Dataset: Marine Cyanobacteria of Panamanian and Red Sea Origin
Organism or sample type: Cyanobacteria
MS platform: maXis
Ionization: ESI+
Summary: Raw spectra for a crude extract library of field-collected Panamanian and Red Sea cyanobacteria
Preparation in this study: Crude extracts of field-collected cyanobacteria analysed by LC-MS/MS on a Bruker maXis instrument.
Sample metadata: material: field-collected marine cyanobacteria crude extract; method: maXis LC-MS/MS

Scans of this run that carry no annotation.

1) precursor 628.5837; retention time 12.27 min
{"productMz": [163.074,209.082,235.065,253.072,254.075,268.300,271.084,277.250,280.300,298.310,299.315,383.212,610.576,628.587],
 "I": [19,12,12,32,12,11,26,14,32,54,12,9,26,100]}

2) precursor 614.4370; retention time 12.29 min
{"productMz": [360.209,372.180,390.188,391.188,446.251,502.312,503.316,504.322,509.256,521.584,558.377,595.557,612.632,614.438],
 "I": [2,3,17,5,2,30,8,2,2,1,5,2,2,100]}

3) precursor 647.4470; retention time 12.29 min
{"productMz": [141.096,147.115,191.180,311.085,346.294,359.204,405.191,423.196,424.199,479.407,535.321,536.330,645.469,647.448],
 "I": [2,2,2,2,2,2,2,6,4,2,10,6,3,100]}

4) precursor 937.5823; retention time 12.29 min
{"productMz": [347.106,347.137,479.408,480.409,481.417,482.438,659.358,660.362,681.344,682.351,777.567,933.603,934.691,937.587],
 "I": [6,4,20,9,4,4,7,7,7,6,4,5,4,100]}

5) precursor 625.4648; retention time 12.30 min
{"productMz": [179.071,181.050,189.057,207.067,235.059,253.069,254.074,268.298,271.082,280.299,281.302,298.310,330.299,383.204],
 "I": [14,17,14,24,25,100,28,27,46,24,19,100,14,29]}

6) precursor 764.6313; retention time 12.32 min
{"productMz": [236.148,380.196,406.331,482.379,500.393,501.398,536.328,648.453,649.448,760.575,761.581,761.663,762.589,764.634],
 "I": [39,16,18,14,35,18,16,18,21,100,86,20,63,63]}

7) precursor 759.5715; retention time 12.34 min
{"productMz": [181.048,236.148,253.070,498.381,500.393,517.313,535.324,536.328,647.450,648.452,649.456,650.457,651.466,759.575],
 "I": [2,3,2,2,7,2,8,5,31,10,3,4,2,100]}

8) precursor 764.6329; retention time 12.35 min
{"productMz": [236.150,406.336,449.354,482.384,492.331,494.354,500.397,501.394,648.457,649.442,760.574,761.577,762.608,764.632],
 "I": [37,11,11,11,12,21,34,15,18,12,100,62,71,53]}

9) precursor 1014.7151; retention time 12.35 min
{"productMz": [122.097,199.119,280.159,349.129,371.166,397.258,406.185,446.178,952.597,954.717,958.693,959.678,1012.707,1014.719],
 "I": [9,8,7,8,10,8,11,9,10,8,9,13,100,72]}

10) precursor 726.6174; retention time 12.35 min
{"productMz": [173.118,236.150,279.091,297.091,472.372,474.381,475.380,488.392,489.398,520.365,711.620,724.478,724.605,726.622],
 "I": [12,21,14,12,11,28,13,19,21,11,11,16,22,100]}

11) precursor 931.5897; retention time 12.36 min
{"productMz": [503.241,504.247,521.247,565.243,566.262,593.276,594.277,606.244,607.251,653.298,654.300,844.547,886.553,931.596],
 "I": [21,14,14,47,21,27,20,15,28,37,22,17,14,100]}

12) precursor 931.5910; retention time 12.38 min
{"productMz": [503.240,522.263,565.243,566.250,567.282,593.276,594.278,607.252,653.299,654.302,655.318,799.550,885.563,931.594],
 "I": [13,13,43,30,8,44,20,31,54,15,8,10,13,100]}

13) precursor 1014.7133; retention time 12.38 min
{"productMz": [146.119,332.732,338.218,349.127,388.169,404.165,450.972,765.512,791.506,900.584,952.676,958.687,1012.707,1014.720],
 "I": [11,10,9,15,19,9,9,10,9,10,16,9,85,100]}

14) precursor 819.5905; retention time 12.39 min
{"productMz": [201.131,343.133,497.306,558.475,650.570,660.516,704.936,705.456,759.483,767.522,787.455,816.557,817.576,819.598],
 "I": [9,14,12,14,26,9,10,14,10,10,9,14,34,100]}

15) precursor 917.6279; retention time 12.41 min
{"productMz": [305.103,333.100,351.107,591.261,637.296,745.485,805.507,857.611,858.611,914.598,914.666,915.606,915.673,917.632],
 "I": [8,11,26,6,8,7,7,16,10,7,20,8,9,100]}

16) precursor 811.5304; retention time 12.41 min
{"productMz": [123.116,146.117,295.077,303.164,321.171,377.190,447.294,513.357,531.290,639.421,641.423,743.484,809.521,811.534],
 "I": [7,8,8,7,17,10,9,8,13,29,8,9,7,100]}

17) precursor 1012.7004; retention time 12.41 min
{"productMz": [145.076,315.741,321.134,349.130,389.217,393.114,406.202,418.186,446.183,525.405,952.676,953.684,954.703,1012.702],
 "I": [9,8,8,9,8,8,8,8,7,9,12,15,12,100]}

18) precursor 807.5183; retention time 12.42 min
{"productMz": [160.145,248.098,249.146,321.168,475.332,491.376,532.307,535.352,585.420,635.374,639.416,804.650,805.504,807.522],
 "I": [15,20,27,25,19,22,21,16,23,17,29,22,39,100]}

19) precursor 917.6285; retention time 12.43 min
{"productMz": [305.104,323.110,333.099,351.106,352.112,745.495,806.498,857.620,858.616,914.606,914.669,915.600,915.677,917.633],
 "I": [6,7,8,17,5,5,5,10,10,7,22,16,12,100]}

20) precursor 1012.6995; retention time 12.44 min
{"productMz": [349.125,378.190,385.233,394.334,407.190,428.181,446.186,467.293,611.325,897.638,952.690,953.694,954.718,1012.710],
 "I": [12,8,9,10,11,8,11,9,8,9,14,13,21,100]}

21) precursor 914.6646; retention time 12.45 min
{"productMz": [287.092,289.109,305.097,311.114,333.102,351.110,361.161,637.296,745.486,805.510,857.613,858.620,912.647,914.666],
 "I": [22,18,18,25,20,100,20,21,33,26,47,38,37,64]}

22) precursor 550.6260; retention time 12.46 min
{"productMz": [128.105,146.065,163.121,223.165,297.333,298.336,304.276,421.716,529.479,536.552,547.473,548.325,548.491,550.627],
 "I": [6,6,6,8,7,9,6,7,6,4,8,5,5,100]}

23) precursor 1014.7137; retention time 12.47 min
{"productMz": [122.098,233.180,321.142,333.204,349.135,360.177,361.192,367.145,368.148,446.179,954.691,955.692,1012.712,1014.724],
 "I": [11,8,9,8,9,8,8,13,14,8,13,9,100,73]}

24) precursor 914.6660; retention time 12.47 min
{"productMz": [261.113,305.101,333.094,351.108,352.110,407.172,577.280,637.299,638.305,745.481,857.613,858.613,912.654,914.668],
 "I": [30,37,54,100,25,29,26,22,29,41,37,41,49,87]}

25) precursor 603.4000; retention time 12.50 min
{"productMz": [159.117,161.143,187.106,195.107,225.109,252.186,276.128,377.323,391.319,431.282,478.264,600.880,601.460,603.400],
 "I": [12,7,7,5,7,6,8,9,5,12,8,5,20,100]}

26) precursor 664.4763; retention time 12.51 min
{"productMz": [260.134,278.138,311.289,324.139,334.195,336.217,439.202,440.226,552.352,649.647,661.475,661.518,662.494,664.477],
 "I": [11,14,9,10,9,11,10,11,21,10,23,11,32,100]}

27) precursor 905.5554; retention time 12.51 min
{"productMz": [287.124,303.121,349.129,370.159,388.169,406.191,842.583,843.578,846.536,901.572,901.643,902.602,903.595,905.563],
 "I": [9,12,15,8,8,10,8,9,8,9,11,57,37,100]}

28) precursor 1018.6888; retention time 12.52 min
{"productMz": [267.113,303.125,313.113,321.127,331.124,349.129,350.132,406.192,957.643,957.678,1014.728,1015.728,1016.726,1018.698],
 "I": [11,18,13,12,12,20,23,16,20,17,50,53,26,100]}

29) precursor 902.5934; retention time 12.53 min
{"productMz": [157.121,303.123,331.117,349.128,350.127,368.144,405.188,625.258,842.590,845.541,899.597,899.677,900.588,902.600],
 "I": [12,10,22,30,11,15,12,15,18,20,30,15,19,100]}

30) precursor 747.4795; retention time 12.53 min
{"productMz": [311.281,337.162,338.166,416.326,433.310,434.305,500.395,563.527,668.436,709.379,744.524,744.570,745.537,747.480],
 "I": [10,83,11,8,42,9,15,8,10,14,8,19,15,100]}

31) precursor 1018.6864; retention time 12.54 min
{"productMz": [285.114,303.121,321.139,349.128,350.127,360.178,367.143,388.178,957.658,958.677,1014.721,1015.727,1016.737,1018.691],
 "I": [16,25,21,69,21,17,24,18,35,26,84,99,39,100]}

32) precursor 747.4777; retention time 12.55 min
{"productMz": [109.099,149.128,206.065,277.272,294.284,337.164,338.164,433.308,434.304,488.391,709.380,744.571,745.575,747.481],
 "I": [8,7,8,7,8,100,15,39,16,10,8,7,11,60]}

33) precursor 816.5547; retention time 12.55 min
{"productMz": [137.132,287.089,305.105,305.170,306.115,323.116,335.223,699.488,756.547,759.494,760.509,813.567,814.551,816.560],
 "I": [13,19,19,21,15,48,13,17,23,22,17,26,58,100]}

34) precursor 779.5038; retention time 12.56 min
{"productMz": [289.143,447.294,474.381,499.266,528.394,607.393,608.398,639.504,721.476,775.534,775.620,776.629,777.577,779.509],
 "I": [62,11,17,29,10,12,18,14,11,13,12,12,15,100]}

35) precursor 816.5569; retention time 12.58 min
{"productMz": [231.100,259.098,287.092,305.103,305.152,323.112,706.522,753.540,756.542,759.503,760.513,813.557,814.557,816.556],
 "I": [30,26,34,39,20,49,15,15,15,44,23,25,45,100]}

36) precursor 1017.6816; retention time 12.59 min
{"productMz": [257.114,349.128,367.138,446.170,461.250,584.391,782.534,842.548,843.579,958.692,1013.713,1014.715,1015.727,1017.684],
 "I": [8,32,9,8,9,8,8,9,7,10,39,94,49,100]}

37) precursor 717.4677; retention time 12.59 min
{"productMz": [237.160,307.151,308.154,378.324,433.307,434.306,440.331,458.350,459.344,659.464,713.506,714.513,715.519,717.469],
 "I": [12,41,17,18,23,24,12,12,11,11,11,16,17,100]}

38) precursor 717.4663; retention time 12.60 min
{"productMz": [216.136,221.075,238.829,307.150,337.723,433.306,434.317,440.352,458.343,475.378,650.564,714.690,715.496,717.469],
 "I": [10,10,10,46,9,42,17,9,14,10,12,13,13,100]}

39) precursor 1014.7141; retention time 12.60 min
{"productMz": [349.125,350.125,360.192,367.135,388.177,477.329,901.579,952.668,953.670,957.666,1010.741,1011.760,1012.703,1014.716],
 "I": [23,16,9,10,11,10,11,10,9,14,11,12,77,100]}

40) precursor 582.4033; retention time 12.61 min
{"productMz": [107.084,133.064,135.078,147.115,165.127,166.127,195.114,203.141,205.158,211.103,237.164,550.416,566.408,582.405],
 "I": [8,12,8,18,100,19,8,12,8,8,9,11,8,37]}

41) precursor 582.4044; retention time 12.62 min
{"productMz": [133.066,135.079,147.119,161.092,165.127,166.128,169.100,185.129,203.143,205.159,209.134,550.414,580.626,582.405],
 "I": [14,11,19,11,100,12,10,21,13,12,17,11,10,30]}

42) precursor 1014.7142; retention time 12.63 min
{"productMz": [303.119,321.132,349.128,388.179,406.182,840.553,902.584,953.681,954.711,957.658,1010.743,1011.697,1012.704,1014.717],
 "I": [11,8,25,9,7,7,7,8,10,14,8,7,58,100]}

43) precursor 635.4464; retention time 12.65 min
{"productMz": [235.106,409.181,411.196,412.209,449.258,523.322,524.332,577.376,580.393,632.442,632.511,633.432,633.527,635.449],
 "I": [4,6,9,5,5,19,6,4,5,4,4,53,11,100]}

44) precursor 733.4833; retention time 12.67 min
{"productMz": [207.103,235.095,236.148,279.086,297.097,474.379,498.380,561.339,562.344,621.361,673.465,674.467,730.523,733.486],
 "I": [6,7,12,25,7,16,6,9,7,11,10,8,8,100]}

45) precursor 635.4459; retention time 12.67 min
{"productMz": [157.119,353.229,359.222,365.202,409.183,409.685,412.213,465.253,521.309,523.322,632.437,632.501,633.432,635.446],
 "I": [5,8,5,5,8,5,5,7,11,23,4,7,40,100]}

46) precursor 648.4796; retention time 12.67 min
{"productMz": [118.121,122.097,190.123,279.089,286.143,322.161,350.165,378.228,379.228,406.223,409.224,632.633,645.491,648.482],
 "I": [19,20,31,13,42,16,11,14,16,19,14,11,14,100]}

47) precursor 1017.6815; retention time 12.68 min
{"productMz": [257.116,285.110,349.126,360.182,367.138,406.181,409.139,954.702,955.704,957.648,1013.712,1014.719,1015.726,1017.685],
 "I": [10,14,26,11,12,10,9,16,13,14,31,100,62,85]}

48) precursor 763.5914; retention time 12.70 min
{"productMz": [236.149,237.155,308.149,494.342,495.347,498.374,500.393,606.471,650.461,759.598,760.592,761.527,761.602,763.598],
 "I": [36,22,20,37,25,35,48,25,40,41,96,27,23,100]}

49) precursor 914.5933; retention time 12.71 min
{"productMz": [333.098,351.108,407.170,418.189,577.285,591.260,638.310,745.482,854.577,857.607,911.665,912.592,912.664,914.597],
 "I": [22,22,9,12,13,22,15,10,23,17,17,10,11,100]}

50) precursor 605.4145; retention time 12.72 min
{"productMz": [147.120,195.099,239.069,239.162,262.257,433.310,434.308,531.401,589.420,590.552,602.487,603.407,603.492,605.418],
 "I": [6,4,5,6,4,27,7,6,7,6,5,24,4,100]}

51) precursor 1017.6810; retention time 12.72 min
{"productMz": [105.139,174.069,303.119,332.121,349.129,367.137,406.183,954.693,957.661,958.672,1013.714,1014.724,1015.725,1017.688],
 "I": [6,5,12,6,27,12,11,7,15,10,9,43,42,100]}

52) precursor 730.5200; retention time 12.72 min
{"productMz": [207.100,233.079,235.096,236.149,261.078,279.088,297.096,561.339,618.395,673.464,674.469,726.626,727.628,730.524],
 "I": [24,38,23,21,51,100,40,41,23,54,28,34,30,94]}

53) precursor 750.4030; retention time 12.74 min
{"productMz": [236.151,488.396,693.342,695.356,696.358,709.381,710.385,711.382,712.392,713.390,746.591,747.596,748.532,748.631],
 "I": [12,8,6,6,5,100,51,53,22,5,11,10,19,9]}

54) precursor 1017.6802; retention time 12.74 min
{"productMz": [285.109,303.125,331.121,349.129,350.130,367.138,407.178,479.265,842.580,958.666,1013.717,1014.718,1015.726,1017.687],
 "I": [7,8,11,27,11,8,10,10,7,8,9,71,42,100]}

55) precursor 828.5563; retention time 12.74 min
{"productMz": [118.123,284.162,288.156,295.119,328.157,334.167,374.160,604.294,656.409,657.414,716.431,768.538,770.561,828.560],
 "I": [8,7,11,7,12,22,10,7,10,7,11,8,10,100]}

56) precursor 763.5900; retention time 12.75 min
{"productMz": [236.148,306.134,497.362,498.377,499.379,538.336,606.479,650.462,651.462,759.591,760.596,760.856,761.540,761.593],
 "I": [39,35,39,38,24,36,33,52,24,100,68,27,36,37]}

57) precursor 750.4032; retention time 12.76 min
{"productMz": [693.344,709.380,710.382,711.381,712.382,713.387],
 "I": [7,100,44,49,18,4]}

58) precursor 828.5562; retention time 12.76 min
{"productMz": [115.074,288.159,295.119,334.162,374.160,486.279,656.408,658.425,716.425,718.457,719.458,768.540,770.550,828.558],
 "I": [7,8,7,24,10,7,12,8,8,7,7,19,13,100]}

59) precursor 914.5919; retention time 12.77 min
{"productMz": [293.171,311.114,351.108,360.184,378.193,531.238,591.259,637.300,854.578,856.587,857.611,911.649,912.651,914.595],
 "I": [15,16,27,16,21,16,48,15,18,18,26,23,22,100]}

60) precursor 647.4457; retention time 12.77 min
{"productMz": [112.050,190.124,193.048,211.060,217.118,286.145,322.167,335.345,350.160,423.207,434.288,535.326,645.491,647.448],
 "I": [7,6,8,8,7,12,9,6,8,7,7,9,10,100]}
